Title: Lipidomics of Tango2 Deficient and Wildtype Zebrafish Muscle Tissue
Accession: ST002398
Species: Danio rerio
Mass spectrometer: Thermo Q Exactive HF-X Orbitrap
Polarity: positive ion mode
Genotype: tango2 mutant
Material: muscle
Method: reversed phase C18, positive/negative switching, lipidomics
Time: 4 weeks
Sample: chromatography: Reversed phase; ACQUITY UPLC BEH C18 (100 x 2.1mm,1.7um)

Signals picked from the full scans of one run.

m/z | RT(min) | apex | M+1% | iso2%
1354.372 | 14.69 | 2.9e6 | - | -
502.311 | 14.69 | 2.5e6 | - | -
782.724 | 14.71 | 4.1e7 | 51 | 15
908.720 | 14.71 | 1.6e7 | 34 | -
851.752 | 14.71 | 8.6e6 | 65 | -
1730.522 | 14.71 | 8.1e6 | - | -
1704.505 | 14.71 | 7.1e6 | - | -
1756.539 | 14.71 | 6.5e6 | - | -
981.788 | 14.71 | 5.5e6 | 71 | -
877.775 | 14.71 | 5.4e6 | - | -
279.093 | 14.71 | 4.9e6 | - | -
327.289 | 14.71 | 4.1e6 | - | -
533.457 | 14.71 | 3.6e6 | - | -
963.907 | 14.71 | 3.3e6 | - | -
1428.391 | 14.71 | 3.3e6 | - | -
1735.484 | 14.71 | 2.8e6 | - | -
1796.497 | 14.71 | 2.7e6 | - | -
933.791 | 14.73 | 4.2e7 | - | -
1000.833 | 14.73 | 4.0e7 | 83 | -
559.473 | 14.73 | 3.9e7 | 40 | -
919.774 | 14.73 | 2.4e7 | - | -
839.710 | 14.73 | 2.3e7 | 58 | -
881.702 | 14.73 | 1.8e7 | 63 | 25
916.798 | 14.73 | 1.6e7 | 46 | -
677.550 | 14.73 | 1.5e7 | 45 | -
655.565 | 14.73 | 1.3e7 | 40 | -
959.807 | 14.73 | 1.1e7 | - | -
825.731 | 14.73 | 9.6e6 | 46 | -
654.554 | 14.73 | 7.8e6 | - | -
957.732 | 14.73 | 5.8e6 | 48 | -
817.729 | 14.73 | 5.5e6 | - | -
813.695 | 14.73 | 4.8e6 | 57 | -
961.814 | 14.73 | 4.6e6 | - | -
1276.357 | 14.73 | 4.6e6 | - | -
609.488 | 14.73 | 3.2e6 | - | -
1475.993 | 14.73 | 3.1e6 | - | -
1478.009 | 14.73 | 2.9e6 | - | -
929.757 | 14.75 | 4.1e7 | 74 | -
617.551 | 14.75 | 3.4e7 | 51 | -
637.519 | 14.75 | 2.7e7 | 49 | -
917.757 | 14.75 | 1.9e7 | 82 | -
941.760 | 14.75 | 1.9e7 | 62 | -
915.744 | 14.75 | 1.7e7 | 82 | -
945.731 | 14.75 | 1.3e7 | 55 | -
664.604 | 14.75 | 9.1e6 | - | -
973.786 | 14.75 | 8.5e6 | - | -
1050.849 | 14.75 | 8.4e6 | 61 | -
987.806 | 14.75 | 7.1e6 | - | -
971.747 | 14.75 | 4.0e6 | - | -
931.716 | 14.75 | 3.7e6 | - | -
683.609 | 14.75 | 3.2e6 | - | -
1480.028 | 14.75 | 3.0e6 | - | -
907.717 | 14.78 | 2.4e7 | - | -
942.814 | 14.78 | 1.7e7 | 80 | 22
980.828 | 14.78 | 6.4e6 | - | -
968.829 | 14.78 | 6.3e6 | - | -
933.733 | 14.78 | 6.0e6 | 64 | -
287.237 | 14.78 | 4.1e6 | - | -
1424.393 | 14.78 | 3.9e6 | - | -
240.232 | 14.78 | 3.3e6 | - | -
1797.489 | 14.78 | 2.9e6 | - | -
269.227 | 14.78 | 2.5e6 | - | -
915.813 | 14.80 | 2.7e7 | - | -
1722.469 | 14.80 | 6.2e6 | - | -
1052.863 | 14.80 | 6.2e6 | 81 | -
641.549 | 14.80 | 4.4e6 | - | -
1648.449 | 14.80 | 4.2e6 | - | -
1724.471 | 14.80 | 4.1e6 | - | -
1452.999 | 14.80 | 4.1e6 | 129 | 88
681.583 | 14.80 | 3.9e6 | - | -
1770.545 | 14.80 | 3.5e6 | - | -
615.535 | 14.82 | 2.5e7 | - | -
1026.850 | 14.82 | 2.4e7 | 70 | -
561.525 | 14.82 | 7.0e6 | - | -
1744.524 | 14.82 | 6.1e6 | - | -
1692.506 | 14.82 | 5.2e6 | - | -
663.536 | 14.82 | 2.7e6 | - | -
869.702 | 14.84 | 1.6e7 | 62 | -
1438.448 | 14.84 | 1.0e7 | - | -
639.535 | 14.84 | 9.2e6 | - | -
1012.835 | 14.84 | 9.0e6 | - | -
838.757 | 14.84 | 7.3e6 | - | -
813.734 | 14.84 | 4.8e6 | - | -
828.792 | 14.87 | 3.4e7 | - | -
827.710 | 14.87 | 2.9e7 | 49 | -
569.541 | 14.87 | 2.1e7 | - | -
1439.447 | 14.87 | 1.5e7 | 117 | 108
339.290 | 14.87 | 1.4e7 | - | -
843.688 | 14.87 | 8.9e6 | 39 | -
1694.517 | 14.87 | 8.8e6 | 101 | -
1573.433 | 14.87 | 5.7e6 | - | -
535.509 | 14.87 | 4.9e6 | - | -
1685.469 | 14.87 | 4.9e6 | - | -
1575.431 | 14.87 | 4.3e6 | 90 | -
839.751 | 14.89 | 1.6e7 | 53 | -
1679.506 | 14.89 | 1.5e7 | 106 | -
1653.490 | 14.89 | 8.9e6 | 112 | 63
1668.501 | 14.89 | 7.2e6 | 79 | -
1710.479 | 14.89 | 6.7e6 | - | -
527.483 | 14.89 | 4.6e6 | - | -
895.716 | 14.91 | 3.3e7 | 58 | -
831.743 | 14.91 | 2.3e7 | - | -
1731.539 | 14.91 | 2.1e7 | 96 | 65
1705.523 | 14.91 | 1.7e7 | 116 | 78
865.766 | 14.91 | 1.6e7 | - | -
218.861 | 14.91 | 1.6e7 | - | -
1757.556 | 14.91 | 1.2e7 | 127 | 92
313.274 | 14.91 | 1.2e7 | - | -
1721.536 | 14.91 | 1.1e7 | 30 | -
1736.494 | 14.91 | 6.9e6 | 129 | 76
891.787 | 14.91 | 6.7e6 | - | -
263.237 | 14.91 | 6.0e6 | - | -
337.274 | 14.91 | 5.4e6 | - | -
1712.485 | 14.91 | 4.9e6 | - | -
1745.535 | 14.91 | 4.4e6 | - | -
806.730 | 14.91 | 4.0e6 | - | -
553.511 | 14.93 | 3.3e7 | - | -
643.567 | 14.93 | 1.7e7 | - | -
1763.518 | 14.93 | 7.7e6 | 50 | -
932.820 | 14.93 | 4.0e6 | - | -
940.814 | 14.95 | 4.8e7 | - | -
931.772 | 14.95 | 3.5e7 | 55 | -
988.833 | 14.95 | 2.1e7 | 55 | -
1038.851 | 14.95 | 1.3e7 | 58 | -
944.866 | 14.95 | 4.5e6 | - | -
1762.510 | 14.95 | 4.3e6 | - | -
985.889 | 14.95 | 3.5e6 | - | -
256.264 | 14.95 | 3.0e6 | - | -
921.732 | 14.98 | 4.2e7 | 55 | 24
218.865 | 14.98 | 1.7e7 | - | -
957.834 | 14.98 | 1.5e7 | - | -
866.768 | 14.98 | 1.2e7 | - | -
261.222 | 14.98 | 9.3e6 | - | -
1783.572 | 14.98 | 7.5e6 | 121 | 93
1693.526 | 14.98 | 7.4e6 | - | -
971.748 | 14.98 | 5.3e6 | - | -
892.790 | 14.98 | 4.4e6 | - | -
1699.486 | 14.98 | 4.3e6 | - | -
678.555 | 14.98 | 3.8e6 | - | -
657.549 | 14.98 | 3.6e6 | - | -
955.774 | 15.00 | 2.1e7 | 63 | -
1746.551 | 15.00 | 1.3e7 | 71 | -
931.818 | 15.00 | 1.2e7 | - | -
341.305 | 15.00 | 6.1e6 | - | -
981.789 | 15.00 | 5.9e6 | - | -
317.248 | 15.00 | 4.8e6 | - | -
319.263 | 15.00 | 3.8e6 | - | -
651.535 | 15.02 | 4.6e7 | 45 | -
1002.850 | 15.02 | 4.2e7 | 73 | -
649.519 | 15.02 | 2.3e7 | - | -
930.760 | 15.02 | 1.5e7 | - | -
1719.541 | 15.02 | 9.1e6 | 142 | -
1734.549 | 15.02 | 8.6e6 | - | -
1745.554 | 15.02 | 7.3e6 | - | -
1724.484 | 15.02 | 6.4e6 | 89 | -
983.804 | 15.02 | 6.3e6 | - | -
1760.567 | 15.02 | 5.7e6 | - | -
1647.453 | 15.02 | 4.5e6 | - | -
985.820 | 15.02 | 4.5e6 | - | -
1771.566 | 15.02 | 4.4e6 | 153 | -
1650.451 | 15.02 | 4.4e6 | 81 | -
1710.540 | 15.02 | 4.1e6 | - | -
1751.517 | 15.02 | 4.0e6 | - | -
958.884 | 15.02 | 2.5e6 | - | -
1512.464 | 15.04 | 1.1e7 | 139 | -
1708.536 | 15.04 | 1.1e7 | - | -
947.746 | 15.04 | 8.6e6 | - | -
683.602 | 15.04 | 6.7e6 | - | -
1686.484 | 15.04 | 3.7e6 | 88 | -
841.726 | 15.07 | 4.5e7 | 64 | -
679.566 | 15.07 | 2.2e7 | 51 | -
845.760 | 15.07 | 1.6e7 | - | -
961.824 | 15.07 | 1.5e7 | - | -
918.813 | 15.07 | 1.5e7 | 69 | -
975.804 | 15.07 | 1.3e7 | - | -
1681.518 | 15.07 | 8.6e6 | 121 | -
681.582 | 15.07 | 6.9e6 | - | -
878.730 | 15.07 | 6.4e6 | - | -
1656.510 | 15.07 | 6.0e6 | 75 | -
671.562 | 15.07 | 6.0e6 | - | -
1713.501 | 15.07 | 4.9e6 | - | -
982.848 | 15.07 | 4.8e6 | - | -
647.504 | 15.07 | 4.2e6 | - | -
935.807 | 15.09 | 4.9e7 | - | -
561.488 | 15.09 | 4.5e7 | 42 | -
653.551 | 15.09 | 4.0e7 | 43 | -
909.732 | 15.09 | 2.6e7 | 53 | 25
930.816 | 15.09 | 2.6e7 | - | -
944.828 | 15.09 | 2.5e7 | 54 | 27
883.717 | 15.09 | 2.0e7 | 70 | 25
1028.865 | 15.09 | 1.8e7 | 66 | -
949.785 | 15.09 | 1.8e7 | - | -
815.711 | 15.09 | 1.3e7 | 56 | -
857.701 | 15.09 | 1.1e7 | 63 | -
970.843 | 15.09 | 9.6e6 | 61 | -
333.279 | 15.09 | 6.4e6 | - | -
819.742 | 15.09 | 5.1e6 | - | -
1671.514 | 15.09 | 4.9e6 | - | -
984.809 | 15.09 | 4.4e6 | - | -
327.290 | 15.09 | 4.3e6 | - | -
